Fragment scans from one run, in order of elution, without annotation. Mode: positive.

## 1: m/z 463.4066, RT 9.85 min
[136.9488,438], [158.9658,346], [161.0948,520], [173.1281,418], [178.9437,489], [190.9237,377], [193.0327,438], [208.0514,448], [245.9499,398], [253.0780,387], [256.9563,448], [275.1921,510], [278.2902,387], [289.1790,479], [291.1109,489], [291.2705,999], [329.2465,734], [330.2448,367], [337.1672,438], [368.1868,408], [384.1978,377], [397.2273,408], [443.2357,408], [460.2995,418], [461.2754,367], [461.3374,500]

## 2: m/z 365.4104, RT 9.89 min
[93.0701,386], [142.0779,386], [151.1481,333], [155.0835,348], [157.1057,734], [158.1062,235], [158.9623,492], [159.1152,303], [171.1157,341], [180.0877,303], [185.1263,272], [226.9473,575], [231.0731,462], [252.8885,341], [265.1460,394], [323.2355,310], [323.2856,272], [340.2637,280], [362.6949,409], [363.1626,999], [363.3100,295]

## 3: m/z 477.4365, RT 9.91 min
[151.1198,400], [153.0503,935], [235.0889,381], [242.2820,418], [283.1948,400], [345.1887,354], [351.2034,427], [362.1609,527], [365.2078,354], [365.2458,490], [366.2010,418], [376.3221,354], [397.2081,345], [411.7334,527], [414.9980,472], [417.2891,372], [432.6602,363], [437.3163,363], [441.2687,472], [441.7548,400], [443.3119,345], [445.4132,463], [474.0915,400], [474.3480,372], [475.0988,999], [475.1987,490], [475.3270,572], [475.7997,509]

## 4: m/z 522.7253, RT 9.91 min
[77.9562,636], [131.0005,605], [252.8696,530], [270.3112,999], [271.3147,545], [272.3185,666], [288.9258,621], [293.8677,530], [295.1038,772], [334.0056,636], [341.1893,621], [381.7841,621], [431.2459,742], [437.3163,636], [441.3367,605], [447.9153,727], [454.3517,605], [455.3447,545], [456.8489,697], [478.9788,621], [481.3725,651], [485.8180,833], [488.3110,863], [488.8400,802], [495.7092,772], [522.7231,621]

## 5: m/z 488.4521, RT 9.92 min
[95.0947,968], [167.0949,603], [197.9707,476], [226.9507,714], [268.2981,698], [270.2277,571], [285.2208,555], [297.8480,682], [337.8640,619], [351.1960,999], [351.9421,587], [352.2035,777], [395.7224,666], [422.8866,587], [423.1649,555], [447.2628,714], [455.3489,666], [468.5071,698], [477.3364,714], [485.2752,730], [485.3549,761], [485.6821,793], [485.7910,968], [486.3832,666], [486.8492,603]

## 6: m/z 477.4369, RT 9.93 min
[121.1016,398], [153.0566,999], [158.0914,471], [199.9246,357], [210.1176,422], [265.7038,341], [283.1883,471], [292.1922,333], [311.8864,382], [342.8787,357], [365.1977,439], [366.2016,447], [368.2086,439], [391.3217,292], [393.1541,317], [393.2060,268], [394.1490,325], [417.2958,309], [428.3835,374], [429.2941,512], [437.2917,366], [437.3272,227], [458.3007,292], [459.2724,487], [474.3441,317], [475.1001,349], [475.2685,479], [475.3283,504]

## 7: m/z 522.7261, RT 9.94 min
[149.0237,446], [168.0067,626], [217.1525,446], [232.1331,434], [270.2951,566], [271.3280,999], [283.1883,421], [320.8649,542], [331.2910,446], [352.0917,494], [384.8776,782], [393.4106,457], [403.3668,470], [439.1661,566], [455.3493,446], [457.2321,662], [461.7788,999], [463.3965,446], [464.5237,421], [488.3253,434], [489.8307,457], [490.2977,434], [519.2786,385], [519.4124,482], [519.7798,482], [519.9794,446]

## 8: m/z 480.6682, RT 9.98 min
[123.0781,578], [141.1299,554], [158.9707,686], [241.9013,445], [244.0600,735], [274.9286,457], [276.1639,482], [280.8892,626], [304.3181,457], [306.8921,482], [310.1072,470], [314.2309,433], [317.1688,518], [341.1307,445], [343.1365,482], [343.2286,614], [376.2450,530], [395.1291,494], [411.3471,903], [417.2794,505], [437.3665,494], [437.8243,614], [439.3328,554], [439.3661,710], [441.3372,554], [442.3197,566], [442.3574,494], [477.3221,999]

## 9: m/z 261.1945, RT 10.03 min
[116.9682,421], [147.9712,473], [149.9163,494], [256.8208,515], [259.1698,484], [259.2805,999]

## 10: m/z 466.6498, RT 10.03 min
[127.1462,634], [208.1061,682], [213.1131,714], [242.2816,587], [262.8569,650], [262.9279,603], [265.9609,412], [283.1745,555], [288.8614,666], [364.9301,698], [387.3245,571], [391.1913,555], [407.1996,571], [422.3300,650], [423.3160,618], [423.3570,650], [426.2564,698], [426.3385,650], [435.7529,618], [446.2112,571], [463.2791,507], [463.7840,999], [464.1666,523], [464.2895,460], [464.3643,618], [464.8018,698]

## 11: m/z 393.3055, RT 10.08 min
[149.0244,337], [153.0614,430], [167.0312,975], [187.1522,441], [199.8211,581], [200.1926,488], [231.2343,430], [234.9098,604], [261.2604,523], [262.8871,592], [279.1787,453], [282.9983,430], [298.2613,511], [308.2539,523], [327.2306,511], [329.2348,662], [340.2724,418], [347.3188,662], [369.2012,627], [390.1861,639], [391.1562,430], [391.2855,999]

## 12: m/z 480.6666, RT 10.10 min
[127.1535,169], [208.1328,131], [210.1240,149], [226.9462,124], [228.2658,145], [242.2952,193], [243.1197,142], [256.3087,173], [261.0964,131], [265.9608,135], [293.1461,159], [295.1082,128], [397.2213,145], [399.2583,145], [411.7348,166], [414.2901,180], [435.8876,131], [447.4158,128], [447.7652,135], [460.0457,138], [462.4002,138], [474.3626,138], [477.3217,498], [477.3705,138], [477.4227,176], [478.3227,999], [478.3853,149], [479.0762,152]

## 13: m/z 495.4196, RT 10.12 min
[157.9970,157], [158.9639,166], [226.9524,999], [242.2490,170], [246.1762,170], [270.3074,188], [274.7979,161], [279.2022,209], [294.9366,266], [311.1571,188], [315.0970,183], [361.8786,153], [362.9445,244], [375.1937,157], [415.2756,157], [425.2897,153], [427.2821,153], [430.9125,153], [454.3659,201], [455.1388,161], [455.3775,175], [471.3993,236], [475.3344,170], [479.2597,175], [492.5005,157], [492.5579,319], [493.3149,358], [495.4192,205]

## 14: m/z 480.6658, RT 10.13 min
[184.1107,353], [189.0134,360], [195.1323,253], [214.2486,280], [226.2601,253], [241.0705,300], [242.8440,386], [279.1258,260], [299.3416,253], [301.1447,333], [311.1822,286], [323.2299,293], [340.2837,260], [346.9151,306], [357.7119,333], [363.1249,266], [373.2115,260], [375.0280,293], [383.3192,246], [404.3000,326], [413.2704,999], [414.2717,320], [420.2494,260], [432.9230,293], [441.3110,586], [458.1534,253], [476.5281,426], [478.3326,353]

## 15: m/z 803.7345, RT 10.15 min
[171.0041,14], [189.0186,22], [301.1406,114], [302.1490,12], [410.4722,10], [413.2668,999], [414.2701,324], [415.2727,51]

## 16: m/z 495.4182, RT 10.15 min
[108.0806,160], [158.9677,270], [178.8709,157], [213.1236,204], [226.9530,999], [233.2730,182], [251.0838,219], [320.8636,135], [333.1106,135], [347.3722,139], [362.9311,230], [391.0017,157], [413.2752,193], [414.2687,164], [424.9054,197], [453.3661,150], [453.4014,208], [454.3255,179], [455.3907,182], [456.2998,135], [471.7755,160], [472.3863,139], [475.3272,142], [485.3614,142], [489.8057,160], [492.2872,292], [492.5638,295], [493.4391,131]

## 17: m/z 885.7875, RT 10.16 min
[226.9538,73], [265.9673,27], [279.1931,26], [292.8919,27], [294.9420,29], [301.1412,50], [320.8814,31], [327.1815,27], [410.4837,42], [413.2649,307], [414.2727,129], [415.2829,46], [447.9314,34], [453.3727,98], [454.2958,31], [454.3696,30], [491.3193,25], [492.5470,33], [494.5441,29], [495.2988,999], [496.3026,366], [497.3017,86], [498.3094,31], [498.3702,29], [498.8993,32], [573.2985,26], [815.4847,34], [883.5723,54]

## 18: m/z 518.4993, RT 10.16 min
[107.9668,138], [121.0630,116], [129.9855,191], [130.1579,235], [189.1289,155], [200.1512,138], [247.0456,122], [249.0773,202], [257.0973,152], [270.3185,213], [305.1368,288], [306.1323,152], [317.1108,152], [361.1945,526], [362.1957,224], [363.1978,169], [417.2517,346], [418.2513,133], [451.3713,498], [473.3156,999], [474.3148,166], [475.3923,119], [488.3292,119], [507.3788,122], [515.3381,130], [515.3554,127], [516.4133,122], [516.5495,133]

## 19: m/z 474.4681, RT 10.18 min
[97.0262,375], [125.0582,384], [127.1092,384], [135.0012,423], [153.0560,375], [155.1394,384], [172.1103,404], [200.9572,490], [249.0678,759], [265.1904,500], [268.0266,490], [273.1028,423], [287.0306,384], [359.8691,375], [362.1904,375], [362.2199,384], [374.2437,548], [408.9437,384], [413.2728,999], [414.2763,442], [434.3334,423], [441.7585,413], [448.3023,500], [454.3597,480], [472.1068,461], [472.2741,432], [472.3369,807], [472.4731,490]

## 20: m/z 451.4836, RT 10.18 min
[104.9898,92], [148.9544,103], [159.1125,80], [182.1180,101], [184.8925,134], [189.1099,96], [191.1425,80], [210.1192,132], [301.1493,80], [305.0220,92], [313.1128,77], [363.1642,92], [366.1355,105], [369.2871,94], [381.3054,77], [388.2527,103], [391.2690,73], [395.3726,63], [413.2684,999], [413.3494,52], [414.2831,115], [415.2772,103], [419.9573,92], [421.7248,96], [448.2705,103], [448.7743,84], [449.1932,98], [449.2897,189]

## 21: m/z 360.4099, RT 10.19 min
[120.9252,233], [125.0852,260], [158.9651,999], [183.8766,266], [195.2081,253], [226.9514,253], [264.8826,320], [341.2069,293], [342.3214,240], [358.2175,206]

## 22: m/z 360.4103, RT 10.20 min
[144.9860,355], [158.9630,869], [205.0417,282], [226.9528,999], [267.2657,253], [277.1582,326], [290.9501,319], [305.2089,377], [358.2619,536]

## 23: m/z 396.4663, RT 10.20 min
[109.1026,380], [135.1164,380], [145.1000,999], [146.1109,503], [147.1176,429], [148.1174,421], [151.1488,396], [153.1659,421], [157.0997,429], [158.1050,421], [159.1133,759], [160.1252,726], [173.1321,644], [174.1099,413], [199.1454,669], [200.1592,413], [240.1850,413], [241.2036,421], [247.2578,413], [275.2748,479], [284.2367,413], [289.2892,446], [311.0486,421], [329.3105,470], [362.7026,429], [393.2044,396], [394.2132,429], [394.3088,487]

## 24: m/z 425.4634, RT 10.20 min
[109.1002,585], [115.0551,999], [145.0986,886], [195.1214,829], [213.1812,829], [215.1292,943], [249.1637,981], [260.0338,735], [270.9755,660], [276.9727,886], [290.9229,679], [293.7022,754], [341.1986,716], [343.1784,754], [360.3216,735], [361.2017,679], [364.3966,735], [369.3472,773], [382.0896,848], [386.9902,773], [393.3789,924], [409.3651,660], [410.3077,792], [423.2204,829], [423.3474,773]

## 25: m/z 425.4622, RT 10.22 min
[143.0829,905], [158.9641,905], [197.1390,697], [203.0693,697], [231.0776,735], [238.7287,697], [239.1439,810], [243.1732,754], [288.9208,678], [295.0919,678], [301.7878,660], [339.1437,810], [349.2618,678], [357.2046,829], [359.2269,773], [360.3340,905], [368.2622,660], [379.2481,716], [385.2271,622], [407.4313,961], [409.3533,999], [411.3767,942], [423.2002,697], [423.2452,754]

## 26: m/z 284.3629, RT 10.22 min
[126.1261,759], [202.8794,999], [216.9221,740], [240.2499,814], [245.8863,833], [265.2578,685], [266.2959,925], [282.2831,722]

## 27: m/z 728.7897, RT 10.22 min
[109.0694,52], [111.1154,43], [165.0190,50], [187.1200,45], [226.9505,78], [252.8743,70], [279.1602,54], [281.1410,56], [320.8880,47], [333.1791,48], [343.2011,42], [360.3297,44], [364.8452,43], [375.2290,43], [391.2829,999], [392.2828,265], [397.3256,53], [409.2889,43], [456.8378,67], [480.5765,55], [503.3300,44], [512.3651,42], [603.3624,45], [657.3618,45], [685.4549,47], [686.1166,50], [697.9408,54], [727.1783,44]

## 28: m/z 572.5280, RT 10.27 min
[160.0849,374], [175.1143,430], [185.1356,366], [205.1073,341], [219.9480,374], [220.1635,512], [227.1982,406], [230.1197,479], [248.1252,382], [252.8679,366], [266.1386,552], [288.1214,382], [298.0283,430], [301.2038,349], [317.0890,366], [317.1751,577], [333.9748,479], [368.0750,341], [369.1294,398], [400.2384,455], [460.2643,374], [460.8282,430], [473.1035,422], [504.9202,366], [540.2761,398], [540.8544,349], [569.3183,999], [570.3048,698]

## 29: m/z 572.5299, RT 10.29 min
[93.0686,358], [138.0953,380], [150.0510,328], [159.1194,328], [173.0776,544], [175.1245,373], [184.8889,336], [202.1190,962], [208.1013,462], [220.1276,656], [230.1122,648], [248.1254,873], [265.1277,321], [266.1375,559], [272.9734,351], [288.1243,880], [295.1904,358], [317.1735,395], [318.1790,395], [348.1437,648], [367.0711,328], [400.2476,306], [401.2459,537], [434.8500,395], [434.8873,373], [460.2674,999], [569.3103,671], [570.3173,813]

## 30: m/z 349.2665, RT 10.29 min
[173.0087,692], [227.0898,999], [236.9301,865], [256.2388,749], [267.8007,788], [273.1444,922], [309.1875,942], [346.3148,692], [346.7259,711], [347.1624,769], [347.2495,961]

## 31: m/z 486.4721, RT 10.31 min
[129.9917,585], [158.9637,489], [184.1050,521], [186.0892,489], [199.0904,446], [216.9243,478], [226.9482,404], [246.1102,383], [257.0928,404], [301.0683,638], [327.1368,553], [329.1696,521], [349.1901,393], [350.8764,457], [352.9065,383], [354.2688,478], [374.2333,999], [392.2047,457], [397.8559,393], [402.8364,383], [419.7675,670], [420.3425,383], [427.2979,521], [429.3239,446], [463.4446,489], [466.3405,446], [483.2704,457], [483.3623,404]

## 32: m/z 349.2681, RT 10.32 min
[304.2651,823], [317.1129,862], [319.0647,803], [325.8640,999], [347.1240,901]

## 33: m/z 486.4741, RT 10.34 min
[119.0870,473], [212.8262,442], [226.9555,431], [262.1057,999], [262.1613,473], [262.8641,568], [263.1029,705], [265.9685,589], [312.8644,410], [362.9534,463], [372.8954,494], [374.2304,410], [375.2411,894], [382.2049,505], [395.2207,473], [415.2746,589], [418.6957,473], [419.7549,442], [421.1793,442], [427.2989,431], [447.3479,494], [459.3071,473], [467.3503,410], [483.2658,410], [483.5224,547], [484.3141,642], [484.3768,494], [484.5656,505]

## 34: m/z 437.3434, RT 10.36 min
[98.9854,620], [130.0118,810], [186.8822,637], [218.9241,861], [239.1272,844], [252.8705,637], [253.8690,603], [257.1369,689], [265.9633,603], [289.1865,861], [320.8720,706], [334.2531,896], [367.2300,810], [369.1772,654], [383.1619,637], [395.2320,620], [419.3794,637], [421.3810,689], [434.2729,844], [435.2285,603], [435.2767,482], [435.3383,637], [437.3416,999]

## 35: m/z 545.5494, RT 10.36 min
[161.1104,185], [164.9236,162], [165.0820,222], [174.0460,240], [199.0899,185], [243.9357,217], [252.8824,194], [259.0837,171], [271.0888,203], [293.1248,199], [323.0391,171], [343.2177,199], [362.9307,171], [389.8470,162], [412.2547,240], [419.2711,421], [428.8613,203], [439.1619,213], [479.3711,208], [481.2638,277], [487.3985,245], [503.4031,208], [509.2748,203], [514.8153,236], [532.5223,185], [542.3519,245], [543.2505,166], [543.4000,999]

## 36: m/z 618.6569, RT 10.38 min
[121.0402,753], [150.1211,661], [158.9656,876], [190.1522,753], [206.1133,661], [223.1155,999], [226.9508,984], [231.0429,676], [236.1640,676], [289.1254,676], [290.1717,738], [309.1967,661], [376.2817,922], [377.2838,738], [394.2118,692], [469.9208,753], [475.4147,661], [481.2497,722], [487.3762,676], [498.9173,753], [517.3552,769], [517.4367,845], [571.8657,815], [574.4285,722], [582.3960,799], [615.3426,769], [615.4466,876], [617.1260,676]

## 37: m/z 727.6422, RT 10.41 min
[200.1240,863], [226.9510,999], [243.1745,846], [271.2324,677], [284.1361,779], [300.9876,745], [304.1718,813], [316.1945,677], [343.1175,745], [343.2029,779], [347.1651,660], [348.3005,880], [361.2144,897], [383.8470,660], [388.8569,745], [415.2692,677], [439.1560,795], [459.8516,745], [473.8535,711], [477.3249,931], [520.1281,677], [521.0860,677], [521.8903,846], [525.2867,745], [525.8268,779], [660.8367,829], [698.9504,677], [724.6212,711]

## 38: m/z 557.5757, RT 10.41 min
[135.0045,616], [135.0831,546], [149.0963,488], [158.9579,453], [159.9479,488], [181.0875,627], [200.9609,407], [226.9439,581], [235.0643,407], [264.2684,453], [278.9446,627], [348.7540,662], [361.1161,522], [361.1803,511], [420.8876,407], [437.3366,476], [446.2991,430], [450.3394,430], [491.2223,418], [500.4556,581], [519.3751,488], [554.3583,441], [554.4468,627], [554.8779,999], [555.3089,569], [555.3828,453], [555.4758,476], [555.5847,430]

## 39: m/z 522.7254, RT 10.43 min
[149.0159,256], [159.0731,342], [179.1060,309], [226.9534,270], [252.8764,381], [253.8793,309], [265.9527,283], [270.3188,999], [271.3174,276], [282.9630,296], [309.0035,289], [315.0135,289], [320.8645,401], [347.2907,283], [362.8987,276], [412.9121,315], [447.7246,283], [447.9773,362], [451.2301,289], [479.4218,309], [481.3625,263], [485.2841,270], [487.7791,270], [506.5358,434], [508.3780,414], [515.8434,302], [520.3333,263], [520.8355,296]

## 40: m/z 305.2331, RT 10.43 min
[212.2306,666], [213.2434,999], [216.9055,888], [232.9850,814], [236.1634,795], [303.1081,647]

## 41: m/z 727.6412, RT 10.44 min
[158.9627,400], [173.0808,466], [187.0503,400], [197.9716,409], [226.9556,894], [252.8847,999], [253.8830,485], [275.1885,447], [299.1879,390], [320.8709,390], [336.8471,409], [353.2189,485], [388.2434,419], [389.1625,400], [403.2408,400], [404.9174,438], [464.2820,457], [498.8982,485], [521.8350,400], [556.8568,400], [579.8524,419], [592.7932,637], [635.8496,495], [651.8082,390], [655.3996,409], [685.5217,409], [725.4222,599], [725.5033,447]

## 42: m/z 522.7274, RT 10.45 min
[96.0885,521], [129.9841,565], [130.0385,413], [150.8724,554], [226.9862,565], [243.2826,445], [252.8751,391], [270.3143,825], [271.3280,543], [291.2361,999], [298.9159,739], [388.8797,793], [389.8416,424], [393.1762,456], [442.2930,489], [452.3760,434], [455.2328,478], [456.8773,500], [470.4500,445], [488.8334,391], [492.2715,673], [492.5540,554], [509.8682,652], [519.3196,467], [519.5872,424], [519.7958,467], [519.8458,391], [520.7762,706]

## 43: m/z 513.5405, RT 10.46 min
[172.1135,540], [184.8876,576], [200.1715,564], [226.9525,999], [226.9772,470], [231.0875,540], [242.9196,540], [252.8878,482], [264.8990,493], [265.9558,505], [290.7948,540], [294.9353,493], [306.9035,482], [308.8872,470], [346.9346,493], [347.2571,634], [363.7973,529], [382.8061,505], [391.9147,458], [418.0016,470], [453.7934,552], [475.1008,975], [478.3460,540], [485.2772,564], [488.8165,458], [510.5564,505], [510.8277,529], [511.3558,975]

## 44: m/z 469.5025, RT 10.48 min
[98.9337,190], [172.1181,249], [182.8992,253], [183.2169,185], [200.9494,288], [217.1167,209], [226.9445,205], [260.0511,317], [265.2686,195], [265.9665,409], [288.0297,185], [294.9391,185], [305.1648,185], [335.1805,224], [337.2528,205], [345.1140,209], [364.2685,190], [373.8896,209], [388.8566,190], [427.2903,190], [428.2875,239], [446.8833,195], [466.2436,190], [466.3295,195], [466.5325,585], [467.2315,263], [467.3275,239], [467.5344,999]

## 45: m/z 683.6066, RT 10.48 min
[135.0044,628], [161.0215,799], [214.1539,799], [226.9511,999], [233.9154,585], [281.1721,599], [282.1471,657], [295.1989,742], [297.2845,671], [305.1579,657], [306.8460,714], [311.3025,871], [329.9012,771], [331.1746,628], [334.8091,571], [478.3083,628], [498.8940,785], [516.3991,543], [517.4176,614], [532.3602,543], [572.4547,799], [611.3257,543], [611.8621,714], [618.5055,699], [648.8758,543], [650.9352,742], [680.4672,599], [681.4264,928]

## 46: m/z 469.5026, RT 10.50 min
[90.9779,335], [116.0552,284], [117.0562,251], [129.9818,425], [133.1014,290], [162.9410,251], [172.1146,999], [200.9512,348], [237.0786,348], [244.9646,290], [252.8657,258], [265.9622,857], [269.9653,355], [283.1739,348], [348.3668,297], [381.1652,316], [395.1634,264], [399.2678,380], [403.1935,310], [427.0076,290], [427.2794,683], [428.3037,316], [449.4735,284], [466.5369,703], [466.8076,258], [466.9997,290], [467.5339,464], [467.7267,258]

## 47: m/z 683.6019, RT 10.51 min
[150.1304,829], [195.1031,711], [214.9932,864], [220.9287,897], [223.1446,779], [227.1332,694], [252.1638,694], [252.8752,864], [265.9656,728], [283.2543,711], [352.8936,711], [354.8437,694], [362.9207,728], [369.8911,745], [430.8606,745], [447.8916,779], [486.4026,745], [517.4081,897], [547.7991,711], [566.8885,694], [613.0188,694], [614.5173,796], [618.4597,728], [618.5037,999], [634.2551,897], [646.9355,829], [663.4535,694], [681.4363,711]

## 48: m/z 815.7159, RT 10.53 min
[120.0631,405], [127.1435,423], [135.0018,333], [158.9690,684], [184.8766,396], [226.9527,999], [242.9349,495], [265.9790,423], [288.1506,396], [306.8976,378], [311.1227,450], [336.9232,369], [337.1351,459], [347.0529,432], [362.9215,414], [385.2426,378], [393.3020,657], [410.0619,378], [430.9101,405], [441.2918,396], [540.8666,351], [575.3269,342], [627.8961,351], [678.8997,351], [753.4481,459], [811.5729,468], [813.4648,495], [813.6618,450]

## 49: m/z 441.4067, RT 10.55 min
[184.2091,585], [197.9789,614], [226.9474,556], [238.9048,585], [288.1576,514], [308.9124,571], [315.1581,571], [327.3003,628], [333.3139,571], [350.7885,514], [365.1780,485], [372.1675,742], [374.1778,585], [401.2818,828], [407.3872,614], [438.2325,400], [439.2400,385], [439.2900,999], [439.3728,585]

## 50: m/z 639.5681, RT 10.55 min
[51.0733,730], [117.0712,730], [135.0043,551], [155.0707,717], [193.0434,563], [195.1224,525], [216.1031,525], [226.9494,999], [230.9967,563], [252.8782,614], [257.0944,717], [260.1117,563], [280.1350,563], [283.2740,973], [298.9090,512], [349.2548,563], [362.9211,500], [393.2156,602], [453.3668,589], [555.4581,551], [558.4916,512], [568.0589,500], [569.3082,934], [569.3970,666], [578.7888,538], [613.3337,551], [623.4771,614], [637.4717,538]

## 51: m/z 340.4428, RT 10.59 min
[186.9528,823], [204.0644,862], [228.2296,764], [233.9827,745], [237.0179,725], [271.1317,686], [275.1627,882], [277.1433,862], [299.1336,999], [323.1604,764], [327.2039,823], [338.1382,803]

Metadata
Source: Cyanobacteria
Instrument: maXis
Preparation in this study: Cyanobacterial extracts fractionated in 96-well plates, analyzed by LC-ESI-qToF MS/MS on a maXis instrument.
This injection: method: LC-ESI-qToF MS/MS, maXis
Study: Cyanobacteria
Repository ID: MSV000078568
